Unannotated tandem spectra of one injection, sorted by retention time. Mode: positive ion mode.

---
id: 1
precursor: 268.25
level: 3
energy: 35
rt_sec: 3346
msms:
  212.1530: 100.0
  252.1302: 3.6

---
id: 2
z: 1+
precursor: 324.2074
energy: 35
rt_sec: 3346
msms:
  268.1786: 100.0
  212.1479: 3.8

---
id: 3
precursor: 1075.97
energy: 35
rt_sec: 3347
msms:
  1054.6704: 100.0
  1053.0403: 43.5
  1035.0764: 36.6
  863.1256: 21.3
  1035.8153: 18.4
  912.1982: 16.3
  754.0892: 12.4
  963.1989: 11.9
  509.3919: 9.4
  1055.5693: 8.8
  966.5594: 8.7
  725.1342: 8.5
  1012.4185: 7.4
  1044.1819: 6.2
  682.9447: 5.9
  1016.7764: 5.0
  922.8596: 4.6
  1057.6528: 4.0
  1056.9880: 3.3
  494.5310: 3.1
  513.3846: 3.1

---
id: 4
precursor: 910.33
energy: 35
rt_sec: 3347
msms:
  892.1465: 100.0
  757.5892: 71.5
  862.3166: 67.7
  887.5915: 54.3
  412.4975: 49.0
  802.4709: 48.7
  643.1348: 32.0
  679.9638: 21.5
  678.0616: 20.6
  742.0734: 16.9
  442.5339: 16.7
  881.6528: 14.7
  775.7802: 14.0
  601.1257: 13.6
  765.6011: 11.9
  361.2604: 8.4
  441.2196: 6.7
  463.4656: 5.9
  625.3287: 3.4

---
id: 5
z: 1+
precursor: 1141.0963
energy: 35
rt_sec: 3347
msms:
  1123.1809: 100.0
  1051.9148: 64.5
  1081.4856: 51.7
  1065.6110: 49.5
  977.7365: 44.7
  1020.6735: 43.1
  1015.4357: 31.8
  875.5590: 25.7
  393.3496: 15.4
  1095.9709: 12.3
  935.0942: 7.5

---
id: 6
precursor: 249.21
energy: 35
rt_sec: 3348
msms:
  173.0152: 100.0
  230.9351: 19.9
  174.7986: 12.3
  116.9403: 10.7
  221.0885: 4.5
  231.8179: 3.0
  207.9732: 2.8
  202.8991: 2.1

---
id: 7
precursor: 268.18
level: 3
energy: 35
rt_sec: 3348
msms:
  212.0716: 100.0
  252.2590: 6.2

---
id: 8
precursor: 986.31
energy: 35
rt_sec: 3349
msms:
  965.7561: 100.0
  966.4606: 64.4
  957.0002: 63.3
  917.7534: 52.0
  952.8765: 51.9
  725.5479: 50.1
  732.2177: 42.6
  720.0887: 36.8
  958.1248: 36.6
  883.6934: 31.2
  748.8231: 30.2
  792.7888: 26.0
  581.1671: 22.3
  743.5991: 19.1
  560.2901: 17.4
  870.5564: 15.8
  869.1962: 12.6
  865.1947: 12.2
  885.6189: 9.3
  967.8665: 8.2
  802.4553: 7.6
  525.9105: 6.2
  953.7927: 6.2
  719.1738: 5.6
  942.3859: 4.9

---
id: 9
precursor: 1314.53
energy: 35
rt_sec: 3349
msms:
  651.7476: 100.0
  1034.3428: 49.6
  412.4214: 9.9
  472.4137: 9.9
  1107.4611: 8.9

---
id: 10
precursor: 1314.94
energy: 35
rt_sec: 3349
msms:
  1240.4854: 100.0
  1198.5079: 80.6
  1218.2667: 64.8
  1295.0909: 48.8
  1296.0697: 48.7
  1288.9041: 44.2
  1083.3655: 42.2
  1197.2473: 41.9
  1256.7280: 38.8
  1202.9756: 35.2
  1260.4199: 33.5
  1289.7422: 31.0
  921.4225: 26.7
  1087.3354: 26.5
  1278.0493: 26.1
  1054.6677: 23.9
  524.5364: 14.7
  1152.0276: 14.6
  471.3642: 13.6
  849.6953: 12.1
  851.2018: 10.8
  825.5063: 10.6
  1161.5267: 10.0
  1261.0684: 9.7
  1276.2502: 9.3
  556.2013: 8.9
  900.9937: 8.2
  707.2716: 8.1

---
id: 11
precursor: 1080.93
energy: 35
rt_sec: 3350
msms:
  961.3644: 100.0
  958.0863: 68.8
  525.6878: 67.3
  721.8983: 63.7
  687.8749: 59.5
  1020.3726: 58.6
  780.4695: 47.2
  938.5590: 26.0
  622.2765: 25.6
  495.2218: 20.6

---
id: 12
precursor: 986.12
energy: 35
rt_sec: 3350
msms:
  969.5873: 100.0
  941.4978: 76.5
  968.2704: 75.0
  970.6816: 56.6
  965.5951: 50.1
  954.2629: 46.1
  879.2866: 41.6
  962.9380: 40.7
  942.3677: 31.8
  855.4674: 27.6
  899.8325: 26.5
  788.1973: 25.8
  725.4596: 24.4
  972.0117: 24.2
  947.2426: 21.1
  836.5942: 20.7
  974.6075: 19.4
  742.8676: 17.6
  966.5032: 16.7
  908.5172: 16.0
  657.3802: 15.9
  842.3082: 15.1
  886.9250: 13.4
  898.7334: 13.1
  672.9835: 10.5
  632.7285: 10.2
  850.0042: 9.8
  511.5190: 9.6

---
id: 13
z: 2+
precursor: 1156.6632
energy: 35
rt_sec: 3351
msms:
  1982.2262: 100.0
  1969.6786: 63.9
  1995.0437: 59.4
  1888.4451: 42.5
  1931.6565: 24.6
  1938.0414: 16.1
  1915.4852: 13.7
  1987.2487: 13.4
  1990.8606: 11.8
  1980.8982: 11.0
  1989.3500: 10.5
  1957.1068: 8.0
  1896.9412: 7.9
  1956.2960: 7.0
  1973.3990: 6.5
  1983.1815: 6.4
  1985.8684: 6.1
  1932.8241: 6.1
  1926.5355: 5.7
  1996.9119: 5.2
  1994.1610: 5.2
  1939.1205: 5.1
  1999.7107: 5.1
  1953.4000: 4.9
  1927.9929: 4.6
  1901.3323: 4.3
  1860.7787: 3.9
  1753.0144: 3.9

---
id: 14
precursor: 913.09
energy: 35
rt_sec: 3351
msms:
  890.6048: 100.0
  755.4718: 95.3
  899.7286: 50.2
  876.2282: 33.6
  894.4284: 32.8
  883.9326: 25.4
  898.4020: 23.2
  739.2226: 16.6
  891.6942: 16.5
  864.8342: 15.0
  865.5812: 14.9
  826.0155: 12.9
  546.6011: 12.0
  601.9869: 10.3
  488.0221: 9.9
  636.1612: 9.6
  837.5958: 8.1
  455.3425: 6.7

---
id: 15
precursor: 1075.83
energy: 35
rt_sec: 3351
msms:
  719.5232: 100.0
  929.3394: 53.2
  1053.5895: 52.8
  771.3540: 48.1
  977.5160: 30.6
  1057.6011: 24.6
  1048.2902: 19.5
  760.4780: 18.7
  856.3561: 15.0

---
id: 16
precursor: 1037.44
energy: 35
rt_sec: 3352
msms:
  541.8577: 100.0
  894.0604: 68.0
  387.1213: 62.7

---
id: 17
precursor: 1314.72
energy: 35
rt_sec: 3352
msms:
  948.7788: 100.0
  864.9948: 35.4
  1094.7247: 32.8
  1266.0709: 27.2
  1284.2073: 27.1
  1243.6923: 21.5
  846.3220: 21.4

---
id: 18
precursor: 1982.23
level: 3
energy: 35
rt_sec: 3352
msms:
  1959.8618: 100.0
  1973.9990: 96.4
  1943.9290: 66.2
  1972.2546: 46.3
  1932.1555: 35.5
  1971.2896: 35.4
  1977.2175: 32.1
  1965.9016: 30.7
  1950.7864: 25.5
  1973.1462: 21.8
  1975.6936: 19.3
  1776.6631: 18.8
  1843.7468: 12.6
  1980.3899: 12.2
  1935.9973: 12.1
  1948.8328: 11.2
  1956.4912: 10.3
  1886.9666: 9.5
  1962.4077: 8.9
  1969.9036: 8.7
  1808.1084: 8.3
  1964.6448: 8.1
  1929.1006: 7.0
  1876.1772: 6.6
  1958.9817: 5.9
  1933.5706: 5.8
  1899.2405: 5.4
  1822.3909: 5.4

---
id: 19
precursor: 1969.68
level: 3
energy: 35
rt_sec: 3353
msms:
  1913.3503: 100.0
  1909.5308: 41.6
  1938.4485: 19.3
  1934.5798: 16.9
  1967.3313: 16.7
  1945.9060: 14.6
  1869.5312: 13.9
  1831.7590: 12.7
  1922.5518: 12.5
  1862.9692: 9.9
  1941.1467: 8.2
  1925.6748: 6.5
  1962.0305: 6.4
  1915.3606: 4.6
  1944.8132: 4.3
  1933.0049: 4.2
  1937.1128: 3.4
  1923.8279: 2.9
  1939.6443: 2.9
  1898.5845: 2.6
  1896.8284: 2.6
  1683.4504: 2.6
  1799.3262: 2.5
  1966.5378: 2.4
  1830.1899: 2.4
  1828.5312: 2.4
  1808.3687: 2.4
  1917.9568: 2.2

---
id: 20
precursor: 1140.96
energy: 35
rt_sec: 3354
msms:
  960.4342: 100.0
  755.4392: 16.6
  339.1331: 15.6
  921.6547: 13.3

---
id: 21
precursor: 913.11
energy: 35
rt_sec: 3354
msms:
  643.2582: 100.0
  770.6241: 56.9
  826.7460: 38.1
  611.2759: 37.4
  883.6523: 32.5
  845.5795: 31.8
  772.5272: 31.5
  769.1108: 30.4
  662.1636: 14.6
  891.0689: 13.4
  874.7781: 8.5
  893.7490: 7.8

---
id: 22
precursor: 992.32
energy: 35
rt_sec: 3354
msms:
  852.7650: 100.0
  971.1838: 63.6
  974.6746: 56.5
  900.8738: 50.6
  955.7264: 44.9
  937.9895: 40.6
  972.4956: 39.6
  638.8959: 25.7
  973.1383: 25.0
  855.8683: 23.4
  807.9868: 19.3
  975.3002: 14.4
  366.2539: 12.2
  896.2378: 11.7
  517.0072: 11.5
  719.4940: 11.5
  654.4206: 10.9
  901.8274: 10.7
  966.2910: 10.1
  657.5154: 8.0
  711.3912: 7.5
  441.4594: 6.0
  940.2660: 2.6
  744.6324: 2.4
  306.3332: 2.1

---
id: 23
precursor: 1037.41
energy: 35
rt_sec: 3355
msms:
  967.3700: 100.0
  944.6642: 21.5
  680.6376: 15.0
  1009.6953: 11.0
  1020.4465: 11.0
  708.3049: 9.4
  647.6990: 8.8
  950.2577: 8.2
  458.7180: 5.1

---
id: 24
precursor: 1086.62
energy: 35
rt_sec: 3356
msms:
  1048.3123: 100.0
  1068.9464: 61.1
  575.3926: 22.5
  1071.0111: 17.6
  918.9708: 12.6
  1058.9668: 12.1
  1066.2273: 6.5
  1063.2261: 5.5
  463.4229: 4.5
  344.8428: 3.3

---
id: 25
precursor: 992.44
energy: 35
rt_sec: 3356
msms:
  968.9019: 100.0
  891.2377: 61.1
  516.8737: 53.3
  878.5594: 48.1
  938.0051: 45.8
  941.0989: 39.3
  918.1974: 37.4
  879.8142: 31.8
  792.6672: 29.8
  860.2196: 22.7
  731.3967: 22.0
  548.4346: 21.1
  974.5669: 19.5
  967.1768: 17.3
  965.0905: 16.7
  712.6420: 14.8
  915.4224: 13.7
  865.3870: 13.6
  496.3630: 12.9
  971.0579: 12.6
  570.7925: 12.2
  708.3792: 11.9
  977.6543: 11.1
  834.6558: 9.5
  848.3605: 8.7
  624.5681: 8.1
  512.4877: 8.0
  824.2803: 7.5

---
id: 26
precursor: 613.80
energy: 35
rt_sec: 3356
msms:
  595.3065: 100.0
  440.9832: 99.6
  562.0278: 97.1
  537.8840: 73.5
  486.5547: 56.7
  340.2145: 53.8
  323.2550: 44.3

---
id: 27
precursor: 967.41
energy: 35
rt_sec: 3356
msms:
  865.1144: 100.0
  940.7881: 91.5
  868.1905: 51.1
  952.9920: 37.8
  779.2079: 35.7
  365.3314: 26.4
  931.9715: 22.9
  925.2583: 22.6
  691.0227: 14.7
  923.5707: 12.3

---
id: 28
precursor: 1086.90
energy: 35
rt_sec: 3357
msms:
  966.8530: 100.0
  946.5955: 57.0
  881.8638: 36.3
  1022.5431: 30.0
  1017.2408: 28.7
  978.6808: 20.6
  983.7767: 20.5
  1016.2091: 16.3
  1047.9000: 11.2
  1009.4563: 8.2

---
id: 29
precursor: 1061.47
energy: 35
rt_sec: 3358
msms:
  350.8626: 100.0
  825.9641: 88.6
  610.7437: 82.8
  815.2424: 76.8
  689.6967: 52.6
  826.6807: 35.2
  630.0168: 26.8

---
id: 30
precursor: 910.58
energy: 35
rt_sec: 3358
msms:
  743.1209: 100.0
  518.3414: 84.6
  683.2291: 77.2
  763.3464: 70.3
  869.9882: 68.3
  326.1659: 67.4
  413.4669: 51.3
  820.3361: 44.7
  632.5873: 41.9
  804.2957: 37.6
  702.6393: 36.5
  710.8448: 31.9
  871.0329: 23.7
  387.8154: 16.9
  712.8227: 11.3

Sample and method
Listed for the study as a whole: food metagenome, blank sample
Mass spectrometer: LTQ-FT (Thermo Fisher Scientific)
This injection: food: Liquid milk; organism: food metagenome
Title: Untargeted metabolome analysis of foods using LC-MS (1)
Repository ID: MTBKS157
